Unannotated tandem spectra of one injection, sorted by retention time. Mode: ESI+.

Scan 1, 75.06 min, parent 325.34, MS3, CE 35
110.800 6
129.055 7
143.076 8
159.063 8
170.849 7
185.198 6
187.098 6
211.042 14
213.167 5
225.234 9
243.413 6
247.297 34
279.315 5
307.245 100

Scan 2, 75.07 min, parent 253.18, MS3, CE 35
150.917 87
155.049 44
169.234 14
197.110 100

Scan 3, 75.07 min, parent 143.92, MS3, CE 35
126.018 100

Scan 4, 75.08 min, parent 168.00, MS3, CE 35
98.029 7
107.828 8
110.013 64
126.006 100
127.036 27
137.965 27
140.130 11
150.085 61

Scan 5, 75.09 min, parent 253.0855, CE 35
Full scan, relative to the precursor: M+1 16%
129.116 9
151.091 100
169.196 4
175.036 4
185.195 4
211.032 14
217.165 16
225.122 17
235.155 63
238.179 24
239.139 5

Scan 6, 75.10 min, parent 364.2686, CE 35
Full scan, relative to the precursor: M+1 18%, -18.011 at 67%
121.150 9
123.038 15
137.116 11
154.942 11
203.177 22
206.846 18
253.265 13
279.153 9
289.086 10
305.050 51
329.126 21
336.316 10
346.191 100
347.168 54

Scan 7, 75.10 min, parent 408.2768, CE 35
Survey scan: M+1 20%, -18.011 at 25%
251.079 18
279.302 100
313.314 38
333.823 10
337.397 11

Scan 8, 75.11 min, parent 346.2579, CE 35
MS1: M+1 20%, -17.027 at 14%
192.962 20
197.092 24
223.257 27
225.190 25
240.961 17
249.081 19
275.301 100
293.154 42
297.172 22
310.166 62
310.991 35
315.184 17
328.179 78
329.055 81

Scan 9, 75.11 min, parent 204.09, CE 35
95.960 10
113.964 48
125.955 50
127.022 7
137.954 25
143.992 81
144.990 6
149.979 5
155.979 25
162.027 4
167.936 100
185.967 51

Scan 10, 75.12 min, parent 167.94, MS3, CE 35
79.928 15
107.900 7
108.854 6
109.932 56
122.117 19
126.159 100
137.948 38
150.004 96

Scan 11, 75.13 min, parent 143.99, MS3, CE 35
126.006 100

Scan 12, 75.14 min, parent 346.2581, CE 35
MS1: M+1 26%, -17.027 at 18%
139.110 19
168.952 17
223.178 12
232.085 12
235.113 31
241.248 13
275.228 56
279.296 13
293.159 53
297.181 20
310.293 29
314.905 21
328.326 100
329.209 17

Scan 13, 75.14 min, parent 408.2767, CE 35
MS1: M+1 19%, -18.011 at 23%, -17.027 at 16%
182.898 15
265.321 16
313.330 12
317.263 7
337.269 17
341.278 14
354.861 6
359.214 26
364.721 8
372.086 5
372.821 25
390.246 100
391.345 38
394.847 19

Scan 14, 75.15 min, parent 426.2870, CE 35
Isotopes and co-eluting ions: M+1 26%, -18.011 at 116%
228.071 20
294.972 16
297.249 12
307.233 59
331.107 16
347.276 16
359.005 66
366.320 14
380.461 14
381.712 14
391.295 12
394.979 15
408.305 100
409.211 15

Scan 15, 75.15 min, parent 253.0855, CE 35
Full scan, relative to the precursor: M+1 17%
128.925 9
151.002 100
152.037 27
197.160 8
211.182 6
213.007 6
217.192 8
218.263 9
225.182 6
233.283 11
235.119 18
236.196 33
236.894 6
238.158 12

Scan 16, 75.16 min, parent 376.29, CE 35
126.939 19
167.129 20
224.915 22
253.126 20
259.270 43
293.247 17
300.823 52
305.110 25
312.142 19
327.293 65
340.013 17
341.040 57
358.409 100
359.140 47

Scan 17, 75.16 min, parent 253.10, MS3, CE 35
129.126 23
151.073 40
196.818 86
206.830 100
225.052 23

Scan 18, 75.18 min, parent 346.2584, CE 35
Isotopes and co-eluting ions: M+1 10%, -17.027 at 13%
109.065 19
169.183 18
213.205 19
223.041 40
231.267 18
241.166 31
246.233 17
253.234 11
275.188 68
296.814 67
309.260 19
314.955 14
328.193 100
328.977 22

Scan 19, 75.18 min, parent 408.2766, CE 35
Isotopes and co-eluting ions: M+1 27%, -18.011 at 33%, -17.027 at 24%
130.973 8
139.047 8
242.962 19
247.297 10
263.158 9
337.238 11
341.099 19
355.348 37
363.240 14
373.401 14
377.169 8
386.220 8
390.294 100
391.171 37

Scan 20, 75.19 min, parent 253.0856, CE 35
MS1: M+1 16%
129.926 11
150.986 100
151.988 30
194.136 21
195.019 11
198.090 11
210.061 10
218.188 9
219.171 10
225.253 20
235.139 27
236.050 34
238.156 10
239.046 22

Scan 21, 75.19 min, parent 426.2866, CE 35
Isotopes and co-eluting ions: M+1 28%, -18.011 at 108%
161.197 17
206.208 14
307.219 9
340.240 22
346.405 38
365.122 6
368.094 39
374.123 14
377.372 8
407.214 6
408.035 100
409.262 12

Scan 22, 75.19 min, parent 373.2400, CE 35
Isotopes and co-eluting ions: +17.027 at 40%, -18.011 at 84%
133.107 5
229.084 6
255.086 5
265.304 9
283.221 15
336.776 10
338.289 5
342.181 6
355.162 100
355.968 11

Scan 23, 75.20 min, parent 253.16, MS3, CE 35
150.907 100
238.047 78

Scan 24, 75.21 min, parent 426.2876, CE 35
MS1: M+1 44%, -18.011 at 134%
208.999 10
216.035 15
253.149 42
261.174 37
269.138 40
307.372 36
312.246 16
342.951 30
366.154 15
377.191 21
380.195 61
385.167 24
407.183 27
408.269 100

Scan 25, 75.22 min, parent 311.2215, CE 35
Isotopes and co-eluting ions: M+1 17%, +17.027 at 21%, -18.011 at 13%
251.005 4
253.180 4
275.048 12
293.264 100

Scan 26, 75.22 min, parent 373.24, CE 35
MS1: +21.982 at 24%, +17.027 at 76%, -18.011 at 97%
173.025 7
215.111 6
265.256 8
281.317 15
284.790 8
299.243 6
309.274 10
311.326 7
313.299 10
327.363 7
337.285 17
355.307 100
356.281 7
358.237 7

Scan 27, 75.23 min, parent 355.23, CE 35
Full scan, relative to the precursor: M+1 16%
309.086 5
313.942 16
337.325 100

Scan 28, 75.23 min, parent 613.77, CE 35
310.929 31
323.249 39
325.294 51
334.247 43
441.984 24
483.196 100
496.321 70
508.148 73
514.910 50
539.322 46
577.324 44
583.640 43
595.232 97
604.107 77

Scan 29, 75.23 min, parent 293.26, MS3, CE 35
161.324 12
165.011 9
181.223 11
183.135 7
197.290 17
232.891 5
235.195 16
249.433 11
250.987 6
257.064 17
275.239 100

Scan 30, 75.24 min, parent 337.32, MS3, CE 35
119.147 6
132.867 8
167.052 21
181.029 12
195.059 21
217.442 14
229.305 8
247.210 6
255.022 8
261.226 24
295.134 10
301.434 12
309.301 13
319.205 100

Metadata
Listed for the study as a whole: food metagenome, blank sample
MS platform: LTQ-FT (Thermo Fisher Scientific)
Sample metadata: food: Lactic acid bacteria beverages; organism: food metagenome
Study: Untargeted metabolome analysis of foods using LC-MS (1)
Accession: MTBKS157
